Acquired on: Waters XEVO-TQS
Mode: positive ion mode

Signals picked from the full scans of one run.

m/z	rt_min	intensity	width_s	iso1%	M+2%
293.393	17.56	2.5e7	27	-	-
203.040	17.58	2.9e7	40	-	-
202.784	17.58	2.6e7	43	-	-
364.660	17.59	1.3e8	50	-	-
268.420	17.59	5.6e7	25	-	-
268.484	17.59	5.2e7	22	-	-
268.548	17.59	4.7e7	23	-	-
366.005	17.59	4.0e7	36	-	-
268.612	17.59	3.6e7	23	-	-
293.137	17.59	3.1e7	29	-	-
202.976	17.59	3.0e7	41	-	-
203.104	17.59	2.9e7	41	-	-
293.201	17.59	2.7e7	25	-	-
441.238	17.59	2.7e7	46	-	-
293.073	17.59	2.7e7	26	-	-
203.232	17.59	2.6e7	42	-	-
293.329	17.59	2.6e7	38	-	-
441.110	17.59	2.5e7	144	-	-
202.720	17.59	2.4e7	37	-	-
441.046	17.59	2.3e7	164	-	-
440.918	17.59	2.3e7	48	-	-
365.428	17.61	1.3e8	49	-	-
364.596	17.61	1.3e8	40	-	-
365.813	17.61	4.2e7	36	-	-
365.877	17.61	4.1e7	32	-	-
202.912	17.61	2.8e7	33	-	-
292.945	17.61	2.7e7	26	-	-
203.296	17.61	2.7e7	37	-	-
317.149	17.61	2.5e7	29	-	-
317.085	17.61	2.5e7	32	-	-
292.881	17.61	2.4e7	27	-	-
293.009	17.61	2.4e7	34	-	-
365.492	17.63	1.3e8	38	-	-
365.557	17.63	9.7e7	35	-	-
364.532	17.63	7.4e7	33	-	-
365.685	17.63	5.4e7	32	-	-
365.749	17.63	4.9e7	36	-	-
366.261	17.63	4.1e7	33	-	-
365.941	17.63	3.9e7	37	-	-
366.325	17.63	3.7e7	36	-	-
182.228	17.63	3.3e7	58	-	-
366.389	17.63	3.1e7	37	-	-
366.453	17.63	2.8e7	35	-	-
441.366	17.63	2.6e7	70	-	-
268.676	17.63	2.3e7	35	-	-
366.069	17.64	4.1e7	37	-	-
181.780	17.64	2.6e7	58	-	-
58.947	17.64	2.4e7	51	-	-
381.052	17.64	2.3e7	37	-	-
182.100	17.66	3.2e7	58	-	-
182.036	17.66	3.2e7	57	-	-
317.213	17.66	3.1e7	28	-	-
316.957	17.66	2.4e7	34	-	-
393.217	17.66	2.3e7	40	-	-
317.341	17.66	2.3e7	34	-	-
365.621	17.69	7.6e7	36	-	-
366.197	17.69	4.0e7	36	-	-
182.292	17.69	3.2e7	54	-	-
182.420	17.73	2.7e7	58	-	-
181.844	17.73	2.7e7	70	-	-
59.075	17.73	2.6e7	46	-	-
59.203	17.73	2.5e7	46	-	-
181.972	17.76	3.2e7	67	-	-
181.908	17.76	2.9e7	55	-	-
58.819	17.80	2.5e7	52	-	-
59.139	17.80	2.4e7	55	-	-
182.164	17.95	3.2e7	64	-	-
182.356	17.95	3.0e7	58	-	-
182.484	17.95	2.4e7	58	-	-
164.361	18.01	5.0e7	24	-	-
163.657	18.01	4.3e7	24	-	-
163.913	18.03	5.5e7	29	-	-
164.233	18.03	5.4e7	28	-	-
164.297	18.03	5.4e7	29	-	-
163.849	18.03	5.2e7	28	-	-
163.721	18.03	5.2e7	23	-	-
164.489	18.03	2.9e7	24	-	-
164.041	18.05	6.1e7	25	-	-
164.425	18.05	4.2e7	24	-	-
164.169	18.06	5.6e7	29	-	-
163.785	18.06	5.0e7	27	-	-
120.173	18.06	2.6e7	20	-	-
164.105	18.08	5.7e7	26	-	-
163.977	18.08	5.5e7	28	-	-
163.593	18.08	2.8e7	27	-	-
104.418	18.21	2.3e7	13	-	-
105.059	18.23	1.1e8	14	-	-
104.931	18.23	1.1e8	14	-	-
104.867	18.23	1.0e8	15	-	-
104.803	18.23	1.0e8	14	-	-
104.483	18.23	5.3e7	14	-	-
254.973	18.23	3.0e7	12	-	-
432.914	18.23	2.8e7	12	-	-
255.037	18.23	2.8e7	14	-	-
254.717	18.23	2.7e7	11	-	-
255.101	18.23	2.7e7	12	-	-
254.845	18.23	2.7e7	12	-	-
254.909	18.23	2.7e7	14	-	-
255.293	18.23	2.5e7	10	-	-
105.123	18.25	1.1e8	15	-	-
268.997	18.25	1.1e8	11	-	-
104.995	18.25	1.1e8	14	-	-
268.805	18.25	1.0e8	12	-	-
269.061	18.25	1.0e8	12	-	-
269.125	18.25	1.0e8	11	-	-
105.187	18.25	1.0e8	14	-	-
268.869	18.25	1.0e8	12	-	-
269.189	18.25	1.0e8	13	-	-
268.741	18.25	9.9e7	12	-	-
268.676	18.25	9.0e7	13	-	-
104.675	18.25	8.9e7	14	-	-
269.253	18.25	8.8e7	13	-	-
104.547	18.25	6.4e7	14	-	-
105.315	18.25	6.3e7	14	-	-
268.484	18.25	6.2e7	13	-	-
186.967	18.25	5.6e7	12	-	-
269.381	18.25	5.6e7	13	-	-
186.903	18.25	5.4e7	13	-	-
187.031	18.25	5.3e7	13	-	-
187.159	18.25	5.2e7	13	-	-
186.775	18.25	4.7e7	13	-	-
186.711	18.25	4.6e7	12	-	-
186.646	18.25	4.3e7	13	-	-
187.287	18.25	4.1e7	13	-	-
186.582	18.25	3.5e7	13	-	-
186.518	18.25	3.2e7	14	-	-
269.445	18.25	3.1e7	13	-	-
187.351	18.25	3.0e7	13	-	-
255.165	18.25	2.7e7	12	-	-
433.107	18.25	2.6e7	11	-	-
254.781	18.25	2.4e7	13	-	-
254.653	18.25	2.4e7	12	-	-
432.722	18.25	2.4e7	13	-	-
254.589	18.25	2.3e7	13	-	-
268.933	18.26	1.1e8	13	-	-
104.739	18.26	9.4e7	14	-	-
105.251	18.26	8.6e7	14	-	-
268.612	18.26	8.6e7	12	-	-
104.611	18.26	8.0e7	14	-	-
268.548	18.26	7.9e7	12	-	-
269.317	18.26	7.3e7	12	-	-
187.095	18.26	5.0e7	13	-	-
186.839	18.26	4.6e7	13	-	-
187.223	18.26	4.6e7	13	-	-
105.379	18.26	3.3e7	14	-	-
433.235	18.26	2.8e7	10	-	-
432.978	18.26	2.5e7	12	-	-
432.786	18.26	2.5e7	11	-	-
433.043	18.28	3.0e7	11	-	-
432.850	18.28	2.9e7	12	-	-
432.658	18.28	2.6e7	11	-	-
433.171	18.28	2.4e7	12	-	-
432.594	18.28	2.3e7	12	-	-
514.932	18.30	2.3e7	10	-	-
531.130	18.36	2.3e7	25	-	-
429.329	18.51	2.3e7	66	-	-
429.201	18.56	2.4e7	49	-	-
429.265	18.61	2.4e7	48	-	-
429.393	18.61	2.3e7	52	-	-
58.755	18.93	2.3e7	41	-	-
